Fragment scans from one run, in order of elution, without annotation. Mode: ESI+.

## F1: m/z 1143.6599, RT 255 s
strong (>30%): 376.1886 261.1231 233.1270
medium (5-30%): 1143.6541 1086.6094 1086.1245 1085.6168 957.0590 956.5685 956.0736 955.5659 907.5352 907.0367 906.5407 906.0344 857.0051 856.4847 762.4536 663.4002 553.3079 552.3179 487.2769 476.2615 475.2562 468.2583 453.2433 387.2046 377.1904 369.1891 354.1795 327.1996 300.1700 279.1333 272.1761 262.1270 226.1205

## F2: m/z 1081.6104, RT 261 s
strong (>30%): 862.4709 785.4380 784.9467 572.8299 572.3271 539.3354 538.8322 482.7906 482.2900 426.2438 425.7480 408.2260 390.2303 298.1777 280.1642 205.1165 197.1292
medium (5-30%): 963.5778 933.5130 894.0316 864.4975 850.4850 837.9858 785.9443 781.4455 780.9396 729.4071 651.3936 595.3701 456.2755 455.2755 448.2304 415.2566 282.1814 169.1323 86.0962

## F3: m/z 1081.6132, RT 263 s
strong (>30%): 862.4706 784.9378 572.3278 482.7909 482.2882 426.2428 425.7493 390.2300
medium (5-30%): 933.5125 894.5258 894.0318 863.4802 850.4868 837.9897 837.4869 781.4341 780.9490 691.3480 595.8792 573.3232 572.8302 539.3276 538.8333 483.2988 470.2738 455.2747 448.2306 415.2538 408.2272 298.1780 282.1827 280.1635 230.1129 205.1173 197.1286 169.1336

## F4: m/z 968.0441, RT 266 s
strong (>30%): 965.0252 964.5234 507.2273 454.2655 339.2028 226.1185
medium (5-30%): 965.5252 964.0155 907.9918 907.4934 906.9944 906.4868 850.4471 849.9501 737.8911 737.3964 732.3318 656.3765 522.7923 508.2272 456.2762 455.2653 441.2541 426.2351 341.1838 341.1504 328.1690 298.1764 280.1640 252.1079 230.1128 227.1221 198.1217 197.1297 169.1343 101.0713

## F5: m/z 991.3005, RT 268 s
strong (>30%): 949.0248 948.7719 948.5278 863.4783 862.4766 763.4073 729.4032 721.4644 659.8898 622.3942 608.3766 603.3477 572.8314 572.3296 523.2973 522.7943 509.3083 495.2918 470.2749 448.2303 426.2338 408.2254 396.2236 365.2077 325.1870 298.1762 282.1809 280.1656 230.1134 211.1448 205.1185 197.1284 183.1503 169.1335 143.1172 136.0759

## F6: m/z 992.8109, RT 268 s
strong (>30%): 948.7721 948.5270 863.4800 862.4766 834.5413 729.4063 721.4625 622.3931 608.3764 603.8493 603.3464 572.8327 572.3300 523.2975 522.7967 509.3087 495.2944 470.2744 456.2770 448.2282 426.2347 408.2231 396.2247 365.2063 325.1873 298.1768 282.1811 280.1665 230.1134 211.1432 205.1180 197.1283 183.1487 169.1337 143.1182 136.0752

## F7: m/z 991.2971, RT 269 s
strong (>30%): 933.5179 862.4807 729.4096 721.4600 660.3944 659.8937 622.3900 608.3757 603.8496 603.3472 572.8332 572.3307 538.8284 509.3075 495.2933 470.2742 448.2298 426.2375 424.2569 408.2243 396.2236 365.2047 325.1873 315.2033 298.1763 282.1794 280.1654 252.1101 230.1134 211.1436 205.1185 197.1296 183.1492 169.1337 136.0761 101.0710

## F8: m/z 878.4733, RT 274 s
strong (>30%): 878.4702 507.2235 399.2254 381.2143 286.1404 268.1297 226.1179
medium (5-30%): 864.4932 845.4291 840.4683 840.1161 745.7401 508.2294 400.2279 392.1970 382.2176 372.2314 371.2320 366.2141 363.2047 353.2214 339.2044 287.1427 269.1323 251.1496 250.1179 245.1291 226.1547 224.1044 223.1576 217.1360 199.1065 187.1436 185.0925 157.0979 110.0699

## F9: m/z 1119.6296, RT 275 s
strong (>30%): 341.1827 226.1186
medium (5-30%): 1059.6272 1052.5967 1051.5974 999.5703 906.4919 905.4866 888.4830 887.4775 834.5089 719.3925 697.3676 624.3705 533.3089 512.2908 511.2879 440.2522 436.2567 422.2445 355.2322 342.1855 327.1662 323.1714 309.1574 227.1216 198.1245
weak (<5%): 1060.6373 1055.6080 1053.5945 947.5385 946.5374 788.4049 696.4105 324.1588 211.1476

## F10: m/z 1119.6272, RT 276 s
strong (>30%): 341.1818 226.1183
medium (5-30%): 1060.6227 1059.6128 1052.6042 1051.5914 907.5004 906.4890 905.4860 888.4799 887.4741 824.4749 806.4173 719.3781 697.3646 624.3717 533.3082 512.2905 511.2874 466.2443 440.2546 436.2551 355.2321 342.1852 327.1641 324.1570 323.1737 227.1175 198.1238 183.1507
weak (<5%): 625.3711 422.2412 343.1944 309.1562 211.1432 70.0645

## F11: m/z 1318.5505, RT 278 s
strong (>30%): 1144.6599 1143.6519 956.0690 955.5687 906.5361 906.0317 862.4800 785.9478 785.4445 784.9479 572.8309 572.3292 552.3142 486.2736 468.2614 453.2451 426.2331 387.2022 369.1905 354.1772 300.1715 226.1198
medium (5-30%): 1145.6583 956.5627 907.0338 863.4736 856.9979 856.5011 663.4139 415.2562 408.2250 298.1754 280.1660 272.1754 205.1191 141.1017

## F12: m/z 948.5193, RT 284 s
strong (>30%): 948.5192 399.2244 381.2135 371.2297 286.1403 268.1293
medium (5-30%): 845.4131 815.4512 732.3339 508.2297 507.2241 439.2897 400.2290 382.2165 372.2326 363.2038 353.2203 339.2052 327.2059 326.2078 287.1424 269.1322 258.1477 250.1157 245.1298 242.1144 226.1546 226.1188 217.1342 211.1435 187.1448 185.0915 183.1503 157.0986 116.0698 110.0703

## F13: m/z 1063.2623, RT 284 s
strong (>30%): 345.1772 226.1186
medium (5-30%): 781.4258 780.4258 555.3120 437.2554 436.2579 346.1804 328.1538 327.1698 323.1713 248.1242 227.1210 198.1243 183.1502
weak (<5%): 1050.5833 1049.5540 922.4755 856.4908 855.9901 735.9257 735.4194 697.3688 678.8807 598.3110 556.3199 470.2440 453.2229 452.2809 409.2708 408.2617 347.1805 339.2067 231.0945 230.1152 211.1437

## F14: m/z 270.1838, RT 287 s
strong (>30%): 176.1436
medium (5-30%): 177.1485 162.1290 161.1185 148.1109 146.0968
weak (<5%): 160.1115 132.0801

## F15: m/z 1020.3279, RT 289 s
strong (>30%): 624.3687 436.2533 355.2328 323.1718 226.1185
medium (5-30%): 953.5391 952.5370 946.5486 905.4943 889.5269 862.4847 729.3979 697.3690 604.8395 604.3345 598.3063 572.3357 511.2888 476.7700 473.7698 453.2437 354.1819 327.1696 325.1898 309.1567 227.1778 227.1229 226.1545 211.1455 205.1194 199.1789 198.1246 197.1289 183.1481 101.0708 86.0975

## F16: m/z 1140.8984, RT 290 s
strong (>30%): 1051.5991 624.3704 511.2903 355.2360 323.1732 226.1194 183.1492
medium (5-30%): 1052.5895 952.5344 946.5384 890.0192 862.4747 785.4418 784.9442 744.4163 729.4034 697.3709 696.4092 625.3719 598.3022 572.8304 572.3290 533.3134 512.2906 453.2498 436.2551 426.2354 354.1768 327.1642 298.1768 280.1652 227.1758 211.1431 205.1194 169.1349 101.0707

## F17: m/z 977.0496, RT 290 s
strong (>30%): 438.2354 323.1715 226.1194
medium (5-30%): 947.5353 946.5471 856.4952 834.5005 735.4322 721.9263 721.4302 697.3646 678.8830 624.3677 598.3002 511.2910 493.2729 473.7744 452.2918 443.2527 439.2374 437.2637 436.2571 342.1823 341.1804 327.1677 325.1883 324.2285 244.1345 227.1048 212.1398 211.1472 198.1236 183.1483 116.0706 115.0855 71.0693

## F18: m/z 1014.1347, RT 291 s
strong (>30%): 624.3700 511.2870 355.2348 354.1776 327.1663 323.1712 226.1191 211.1445 183.1491 101.0707
medium (5-30%): 952.5314 946.5305 890.0228 889.5234 863.4739 862.4806 785.4495 784.9497 697.3721 604.3308 572.8279 572.3301 565.3659 552.3184 526.3029 473.7676 453.2471 440.2539 436.2559 429.2480 309.1583 227.1761 205.1186 199.1797 198.1250 197.1304

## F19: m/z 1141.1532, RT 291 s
strong (>30%): 1051.5988 624.3683 572.3254 511.2881 436.2555 355.2328 327.1682 323.1717 226.1190 183.1484
medium (5-30%): 1052.6003 952.5314 946.5365 862.4807 785.4505 784.9398 696.4097 625.3702 598.3047 552.3109 512.2956 453.2482 440.2502 426.2362 354.1762 309.1537 298.1765 280.1646 227.1211 226.1566 211.1447 205.1191 199.1819 198.1268 197.1286 101.0718

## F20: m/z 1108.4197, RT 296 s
strong (>30%): 436.2560 345.1772 226.1190
medium (5-30%): 781.4327 780.4236 640.3822 598.3074 556.3138 555.3129 470.2432 437.2572 408.2590 346.1830 327.1664 323.1731 248.1230 211.1454 198.1251 183.1493
weak (<5%): 1016.3362 1015.8264 893.9877 753.4417 697.3665 662.4214 640.8809 631.3752 535.3278 507.2181 409.2646 347.1791 339.2047 328.1502 260.1062 227.1220 115.0874

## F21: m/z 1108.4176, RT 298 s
strong (>30%): 436.2549 345.1768 226.1194
medium (5-30%): 893.9882 893.4922 781.4285 780.4245 640.8835 640.3778 598.3010 555.3152 470.2405 437.2621 408.2574 399.2245 388.1703 381.2126 360.1906 347.1847 346.1783 339.1978 328.1531 327.1676 323.1749 286.1398 248.1254 227.1204 211.1440 198.1239 183.1515
weak (<5%): 1016.0737 452.2864 310.2141 230.1128 215.1368 70.0665

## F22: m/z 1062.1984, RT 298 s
strong (>30%): 436.2554 345.1786 226.1185 211.1439 183.1492
medium (5-30%): 780.4310 697.3693 640.3854 598.2999 552.3207 551.3198 511.2833 507.2235 487.2734 470.2453 452.2929 437.2555 408.2617 388.1651 356.1884 346.1811 339.2023 327.1688 326.2076 323.1718 260.1083 257.1278 227.1214 212.1469 203.1207 200.1379 198.1233 115.0855 110.0702 101.0708 70.0660

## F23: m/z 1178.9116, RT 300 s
strong (>30%): 436.2565 341.1827 226.1184
medium (5-30%): 1130.6029 1060.6199 1059.6179 947.5380 946.5353 906.4955 905.4876 888.4849 887.4744 788.4127 721.4272 697.3719 640.3811 625.3765 624.3721 598.3062 533.3043 511.2864 470.2492 452.2882 440.2491 437.2577 408.2612 342.1860 327.1666 324.1573 323.1714 309.1562 227.1214 211.1449 198.1242 183.1509 101.0709

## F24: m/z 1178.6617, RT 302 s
strong (>30%): 341.1826 226.1191
medium (5-30%): 1060.6251 1059.6223 946.5303 906.4934 905.4875 888.4802 887.4688 834.5043 788.4057 719.3909 697.3726 640.3828 625.3775 624.3715 598.2987 533.3099 511.2923 507.2269 470.2439 466.2490 440.2516 437.2629 436.2549 408.2630 342.1820 327.1672 324.1609 323.1713 309.1552 227.1215 211.1454 198.1248 183.1495 101.0718

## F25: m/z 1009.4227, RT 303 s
strong (>30%): 438.2369 436.2556 341.1840 323.1711 226.1197
medium (5-30%): 946.5357 905.4845 721.4155 697.3739 640.8832 640.3828 626.3862 624.3719 598.3029 533.3096 511.2919 507.2241 484.7973 470.2439 452.2863 388.1658 342.1864 339.2036 327.1677 324.1636 309.1573 295.1815 227.1201 211.1444 203.1195 198.1229 183.1489 116.0712 101.0718 86.0951 70.0662

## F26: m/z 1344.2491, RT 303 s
strong (>30%): 438.2353
medium (5-30%): 1059.6205 624.3726 511.2843 440.2454 439.2356 436.2548 399.2227 381.2130 341.1841 323.1714 286.1407 268.1296 226.1184
weak (<5%): 1293.0372 1259.7063 1061.6018 1060.6171 946.5383 905.4483 721.4291 697.3658 598.3031 551.3187 507.2259 470.2474 441.2542 382.2162 371.2300 342.1841 324.1750 295.1754 227.1057 211.1439 198.1250 183.1497

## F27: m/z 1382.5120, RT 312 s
strong (>30%): 1365.7301 1364.7413 1363.7344 1284.7057 1167.6102 961.4813 737.3715 736.3688 682.8634 682.3696 584.8052 584.3057 578.2988 566.3283 480.3157 473.2401 465.2109 460.2195 453.2466 437.2171 410.2404 367.2363 344.2010 268.1665 244.1662 226.1180 211.1432 183.1486
medium (5-30%): 1285.6989 1168.6121 889.5458 683.3722 677.3973 550.3027 523.3239 282.1830

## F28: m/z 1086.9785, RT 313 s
strong (>30%): 624.3705 598.3045 511.2873 436.2554 399.2244 381.2135 354.1777 323.1691 286.1396 268.1281 226.1184 211.1446 183.1493
medium (5-30%): 1060.5878 1059.6191 980.5425 980.2094 946.5361 910.1609 890.0234 862.4764 785.4461 697.3690 572.3267 470.2503 453.2474 426.2333 408.2615 371.2286 327.1683 309.1561 198.1244 197.1284 185.0935 169.1350 101.0718

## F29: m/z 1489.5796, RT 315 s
strong (>30%): 1292.7100 1060.6200 1021.5553 1020.5538 905.4856 888.4852 887.4791 788.4105 719.3883 624.3724 565.3155 533.3126 436.2560 399.2234 381.2158 371.2278 323.1716 286.1412 268.1289 226.1192
medium (5-30%): 1293.3854 1293.0416 1059.6230 906.4968 889.4857 834.5117 806.4154 789.4114 698.3845 697.3722 691.3908 511.2850 466.2477 437.2589 211.1427 183.1486

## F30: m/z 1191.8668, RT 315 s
strong (>30%): 1143.6541 1060.6018 1059.6226 624.3740 598.3054 511.2872 436.2561 399.2239 381.2148 371.2323 327.1671 323.1722 286.1419 268.1310 226.1192 211.1432 183.1494
medium (5-30%): 1061.2609 1060.9208 1020.5504 946.5396 905.4878 697.3704 625.3732 507.2217 470.2431 437.2590 408.2577 400.2274 388.1656 382.2131 363.2090 354.1781 339.2036 185.0924 101.0709

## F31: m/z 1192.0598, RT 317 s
strong (>30%): 1143.6560 1059.6179 624.3716 511.2897 470.2437 436.2555 399.2233 381.2141 371.2266 327.1666 323.1725 286.1398 268.1296 226.1196 211.1449 183.1499
medium (5-30%): 1060.9308 1060.5979 1020.5540 946.5331 887.4795 697.3679 625.3757 598.3014 572.3262 507.2302 437.2607 400.2280 388.1657 382.2184 355.1815 354.1777 342.1832 339.2007 198.1250 101.0714

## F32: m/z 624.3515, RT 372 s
strong (>30%): 622.0287
medium (5-30%): 540.0060
weak (<5%): 558.0163 541.0064 477.9888 475.9952 455.9883 415.9726 413.9764 393.9712 337.2744

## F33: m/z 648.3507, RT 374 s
strong (>30%): 361.2739 234.0535
medium (5-30%): 594.3215 362.2799 269.2227 172.0997 136.0766 129.0567
weak (<5%): 203.1791 161.1357 133.1021

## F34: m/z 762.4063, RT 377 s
strong (>30%): 517.3139 516.3080
medium (5-30%): 547.3293 546.3209 518.3287 438.3034 276.0632 220.0386 184.0736 152.0696 140.0690 122.0603
weak (<5%): 516.2407

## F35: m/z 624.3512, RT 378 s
strong (>30%): 622.0292
medium (5-30%): 540.0057
weak (<5%): 570.3198 558.0173 541.0089 477.9898 475.9943 455.9871 415.9730 413.9774 393.9710 337.2743

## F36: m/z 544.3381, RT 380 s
strong (>30%): 184.0733
medium (5-30%): 544.3422 483.2466 337.2812 185.0768 146.9827 125.0012 104.1072
weak (<5%): 484.2813 484.2429 105.1109

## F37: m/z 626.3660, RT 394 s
strong (>30%): 623.0321
medium (5-30%): 624.0348 622.0273 541.0062 340.2914 339.2909 234.0522
weak (<5%): 623.9514 559.0229 543.3335 542.3204 542.0128 539.9990 478.9941 477.9913 476.9992 456.9839 416.9759 415.9751 413.9792 395.9589 351.9591 341.2979 335.1909 331.9625 289.9446 247.2461 220.0377 188.0919 152.0706

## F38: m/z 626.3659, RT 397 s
strong (>30%): 623.0320
medium (5-30%): 624.0356 542.3254 541.0092 339.2922 220.0374 188.0917
weak (<5%): 622.8992 622.0322 573.3434 572.3307 559.0192 543.3318 542.0062 539.9953 478.9926 477.9888 457.9917 456.9983 416.9752 415.9781 413.9745 394.9701 393.9684 340.2933 291.9405 276.0658 245.9306 234.0511 206.1051 189.0925 170.0793 154.0822 152.0686 136.0787 122.0597

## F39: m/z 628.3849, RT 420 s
strong (>30%): 341.3065
medium (5-30%): 625.0422 592.2495 574.3549 505.2303 342.3088 235.0579 234.0553
weak (<5%): 252.0628

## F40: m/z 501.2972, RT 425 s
strong (>30%): 461.2636 341.3060
medium (5-30%): 462.2661 443.2543 342.3087 195.0036 120.9648
weak (<5%): 495.2460 477.2269 444.2558 381.3027 364.9719 176.9921 145.9989

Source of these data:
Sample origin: Homo sapiens
Instrument: maXis
Preparation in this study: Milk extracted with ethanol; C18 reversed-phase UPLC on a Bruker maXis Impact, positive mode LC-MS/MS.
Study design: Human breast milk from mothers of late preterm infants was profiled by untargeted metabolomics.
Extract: ethanol
Clinical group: healthy
Material: breast milk
Method: C18 RP-UPLC, positive mode, Bruker maXis Impact
